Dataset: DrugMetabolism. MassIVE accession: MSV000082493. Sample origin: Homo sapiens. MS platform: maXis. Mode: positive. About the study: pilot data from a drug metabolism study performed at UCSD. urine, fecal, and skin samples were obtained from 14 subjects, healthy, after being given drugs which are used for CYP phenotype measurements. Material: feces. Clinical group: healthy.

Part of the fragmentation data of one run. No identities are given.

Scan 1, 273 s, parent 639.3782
strong (>30%): 639.3730 163.0735
medium (5-30%): 637.7063 637.3695 365.1346 343.1548 221.1390 177.1092 164.0760 144.0743 133.0823 89.0547
weak (<5%): 637.4258 632.7227 632.0491 356.2144 333.2125 311.2017 300.2911 297.1726 291.2278 276.1574 247.2074 243.1489 210.1153 188.1053 166.0888 155.0972

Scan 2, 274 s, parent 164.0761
strong (>30%): 105.0292
medium (5-30%): 164.0759 106.0331

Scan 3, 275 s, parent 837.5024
strong (>30%): 837.5000
medium (5-30%): 835.5233 835.0252 133.0834
weak (<5%): 834.4958 827.0034 826.4989 794.4498 661.3990 496.2657 451.2356 353.2201 333.2329 311.2033 292.2403 291.2293 247.2109 221.1416 210.1194 199.1287 188.1060 177.1083 166.0874 155.0958 131.0708 121.0664 102.0648 89.0555

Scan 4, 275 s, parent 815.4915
strong (>30%): 815.4868
medium (5-30%): 813.5081 813.0076
weak (<5%): 812.4692 804.4987 772.9431 772.4380 495.2624 451.2268 335.2599 292.2331 291.2275 265.1630 247.2068 243.1507 221.1376 199.1198 188.1000 177.1102 165.0880 155.0965 146.0879 144.0758 133.0829 131.0657 127.1414 89.0560 87.0374

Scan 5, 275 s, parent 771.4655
strong (>30%): 771.4607
medium (5-30%): 769.4842 768.9807
weak (<5%): 768.4518 760.9688 760.4684 451.2199 441.2655 335.2596 291.2321 265.1691 247.2039 243.1470 232.1269 221.1382 199.1244 188.1014 177.1116 166.0897 165.0889 155.0969 133.0823 131.0681 124.0788 117.0877 102.0646 89.0547 87.0403

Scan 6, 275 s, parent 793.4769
strong (>30%): 793.4732
medium (5-30%): 791.4941 790.9923 133.0831
weak (<5%): 790.4644 782.4852 750.4231 495.2584 455.2218 451.2259 355.2242 335.2590 291.2324 287.1727 273.2208 265.1625 254.1439 247.2047 243.1487 232.1307 221.1378 188.1015 177.1087 175.0963 166.0901 144.0745 89.0559 87.0405

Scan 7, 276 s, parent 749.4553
strong (>30%): 749.4475
medium (5-30%): 747.4720 746.9681 133.0829
weak (<5%): 746.4362 738.9626 335.2585 291.2342 265.1627 247.2028 243.1495 222.1391 221.1364 210.1176 199.1236 188.1031 177.1102 175.0946 166.0885 165.0878 155.0970 146.0908 131.0673 127.1415 124.0754 121.0619 89.0548 87.0395

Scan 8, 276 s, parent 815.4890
strong (>30%): 815.4864
medium (5-30%): 813.5124 813.0041
weak (<5%): 813.0969 812.4845 811.4517 804.9993 782.9832 782.4833 752.4359 539.2855 495.2548 355.2293 311.2075 292.2309 291.2325 276.1570 265.1644 247.2052 243.1503 221.1376 188.1006 177.1091 166.0871 144.0762 133.0843 89.0556 87.0392

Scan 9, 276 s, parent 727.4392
strong (>30%): 727.4339
medium (5-30%): 725.4556 724.9555 177.1099 133.0825
weak (<5%): 724.4266 716.9445 716.4435 335.2563 309.1900 292.2357 291.2313 273.2195 265.1640 247.2046 243.1491 221.1364 199.1244 188.1014 175.0896 166.0865 165.0881 155.0960 131.0681 127.1419 117.0867 89.0557 87.0401

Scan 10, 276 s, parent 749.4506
strong (>30%): 749.4470
medium (5-30%): 747.4706 746.9688 133.0826
weak (<5%): 746.4386 738.4481 716.9393 706.3982 451.2299 292.2356 291.2341 265.1642 254.1436 247.2034 243.1511 232.1280 221.1375 210.1134 199.1252 188.1023 177.1102 175.0949 166.0867 144.0739 131.0660 124.0775 121.0596 89.0548

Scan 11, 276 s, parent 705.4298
strong (>30%): 705.4210 365.1354
medium (5-30%): 366.1387
weak (<5%): 702.9366

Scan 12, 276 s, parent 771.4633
strong (>30%): 771.4609
medium (5-30%): 769.4852 768.9808 133.0831
weak (<5%): 768.4543 761.4777 760.9760 760.4705 738.9621 738.4634 728.4001 451.2245 365.1452 353.2160 311.2074 291.2298 265.1621 247.2043 243.1493 221.1345 210.1149 209.1131 177.1109 175.0914 165.0890 127.1453 89.0551 87.0382

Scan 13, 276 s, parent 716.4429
strong (>30%): 716.4430 713.9090 713.4078 451.2296 291.2297 276.1566 254.1432 247.2033 232.1293 221.1363 210.1154 188.1039 177.1082 166.0880 144.0726 133.0832 89.0550
medium (5-30%): 714.4099 712.9174 653.3709 495.2525 407.2014 335.2584 333.2120 311.2028 289.1893 131.0677 117.0869

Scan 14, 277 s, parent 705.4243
strong (>30%): 705.4213
medium (5-30%): 703.4429 702.9416 365.1352
weak (<5%): 702.4114 694.4340 366.1376 291.2303 287.1768 265.1662 247.2056 243.1506 221.1360 199.1250 177.1104 133.0824 131.0670 89.0554

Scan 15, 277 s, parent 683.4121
strong (>30%): 683.4080
medium (5-30%): 681.4316 680.9279
weak (<5%): 680.3926 672.9211 672.4133 366.1361 365.1337 291.2304 265.1638 247.2038 243.1498 232.1284 221.1367 199.1251 188.0993 177.1112 175.0943 166.0888 165.0903 155.0959 133.0825 131.0659 124.0773 121.0596 89.0548 87.0392 85.0959

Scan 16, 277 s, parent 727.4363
strong (>30%): 727.4343
medium (5-30%): 725.4579 724.9564
weak (<5%): 724.4263 717.4468 716.9421 694.4312 683.4047 333.2148 291.2342 265.1667 247.2058 243.1497 232.1267 221.1362 210.1154 199.1236 188.1034 177.1104 175.0962 166.0898 165.0892 144.0735 133.0831 127.1444 124.0805 89.0545 87.0402

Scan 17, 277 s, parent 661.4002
strong (>30%): 661.3957
medium (5-30%): 659.4218 658.9163 133.0828
weak (<5%): 658.3846 650.9044 650.4080 451.2326 365.1342 291.2307 265.1662 247.2023 243.1509 221.1383 210.1156 199.1235 188.1011 177.1093 175.0937 166.0886 165.0896 155.0946 146.0914 144.0737 127.1438 124.0787 89.0552 87.0395

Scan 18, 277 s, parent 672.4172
strong (>30%): 672.4202 670.3883 669.8860 669.3876 333.2162 291.2306 276.1543 254.1432 232.1294 188.1003 177.1111 166.0873 144.0750 133.0826 89.0546
medium (5-30%): 639.3975 609.8447 609.3434 451.2311 407.2044 355.2294 311.2018 289.1874 247.2035 221.1370 210.1128 165.0874 131.0672

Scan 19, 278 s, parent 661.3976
strong (>30%): 661.3956
medium (5-30%): 659.4183 658.9162
weak (<5%): 658.3871 651.4084 650.9059 650.4026 365.1359 291.2293 265.1646 247.2044 243.1518 221.1357 210.1143 199.1254 177.1099 175.0930 166.0886 165.0882 155.0961 133.0834 131.0676 127.1470 89.0559 87.0391

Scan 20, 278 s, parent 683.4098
strong (>30%): 683.4080
medium (5-30%): 681.4331 680.9304
weak (<5%): 680.3965 672.9161 672.4214 451.2307 407.2015 355.2262 291.2326 265.1645 247.2028 243.1503 221.1358 210.1109 199.1237 188.1013 177.1103 166.0853 165.0874 155.0974 144.0747 133.0826 131.0697 124.0793 121.0603 89.0550 87.0397

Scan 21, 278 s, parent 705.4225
strong (>30%): 705.4210
medium (5-30%): 703.4464 702.9449
weak (<5%): 702.4156 694.9390 694.4227 642.8745 365.1360 335.2559 333.7162 333.2164 291.2274 265.1630 254.1433 247.2037 243.1533 232.1314 221.1352 210.1148 199.1239 188.0987 178.1125 177.1098 166.0887 133.0837 124.0805 89.0557 85.0974

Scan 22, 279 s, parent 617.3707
strong (>30%): 617.3697
medium (5-30%): 614.8919
weak (<5%): 615.3906 615.0295 614.6960 614.3605 606.8831 606.3787 540.0051 451.2335 321.2375 292.2346 291.2305 247.2023 243.1523 221.1376 209.1163 199.1234 188.1011 177.1105 166.0889 165.0870 155.0967 144.0748 133.0827 121.0616 89.0558 85.0968

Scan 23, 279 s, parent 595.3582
strong (>30%): 595.3564
medium (5-30%): 313.1537
weak (<5%): 593.3732 592.8651 592.3451 584.8722 584.3679 314.1591 302.1560 301.1531 299.1381 291.2322 265.1665 247.2023 243.1508 221.1380 199.1245 177.1104 166.0898 165.0877 155.0968 144.0752 133.0817 127.1439 121.0608 89.0547 87.0397 85.0956

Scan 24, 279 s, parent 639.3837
strong (>30%): 639.3822
medium (5-30%): 637.4057 636.9036
weak (<5%): 636.3682 628.8972 628.3948 335.2555 311.1964 309.1887 291.2305 276.1557 265.1633 254.1384 243.1502 221.1361 199.1222 188.1004 178.1127 177.1117 166.0901 165.0893 155.0993 144.0746 133.0829 89.0552

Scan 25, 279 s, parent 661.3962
strong (>30%): 661.3951
medium (5-30%): 659.4193 658.9177
weak (<5%): 659.0492 658.3806 650.9078 650.4070 365.1305 360.2967 311.2004 291.2316 265.1653 264.2471 263.2365 247.2060 246.2320 245.2248 221.1346 199.1229 177.1104 166.0906 165.0864 155.0972 147.0797 144.0744 133.0844 102.0625 89.0555

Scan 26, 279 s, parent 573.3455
strong (>30%): 573.3435
medium (5-30%): 177.1100 133.0814
weak (<5%): 571.6836 571.3654 570.8653 570.3368 562.8581 562.3594 499.2778 495.2643 451.2266 291.2301 273.2156 265.1657 254.1416 247.2042 243.1527 221.1377 210.1154 199.1240 188.1005 165.0882 155.0978 146.0920 124.0781 89.0555 87.0396

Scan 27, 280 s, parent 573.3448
strong (>30%): 573.3427
weak (<5%): 571.3638 571.3391 571.0048 570.8604 570.6761 570.3356 562.8615 562.3509 499.2922 359.2951 291.2306 276.1535 265.1668 243.1509 221.1377 188.1033 177.1122 166.0885 165.0874 155.0987 146.0910 133.0834 124.0778 121.0614 89.0555 87.0388 85.0965

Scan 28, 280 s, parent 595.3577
strong (>30%): 595.3564
medium (5-30%): 313.1543 302.1567
weak (<5%): 593.3847 592.8807 592.3470 314.1562 304.1751 303.1698 301.1516 300.1411 299.1384 291.2304 247.2011 221.1353 218.1187 199.1236 188.1022 180.1003 177.1113 175.0927 155.0969 133.0828 127.1443 121.0632 102.0622 89.0564 80.0501

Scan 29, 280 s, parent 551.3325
strong (>30%): 551.3290
medium (5-30%): 133.0816
weak (<5%): 549.3521 548.8196 548.3199 540.8409 540.3423 407.2092 397.2420 292.2379 291.2317 265.1606 247.2045 243.1539 221.1390 210.1169 199.1223 188.1033 177.1098 166.0904 165.0886 155.0950 127.1438 124.0787 121.0606 89.0550 87.0385 85.0979

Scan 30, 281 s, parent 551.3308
strong (>30%): 551.3308
medium (5-30%): 133.0832
weak (<5%): 549.3458 548.8253 548.3655 548.3277 540.8354 540.3337 477.7690 477.2727 451.2311 291.2312 274.1783 247.2063 243.1497 221.1374 210.1236 203.1133 188.0987 177.1095 166.0862 165.0885 155.0952 144.0709 127.1430 121.0595 89.0562 85.0955
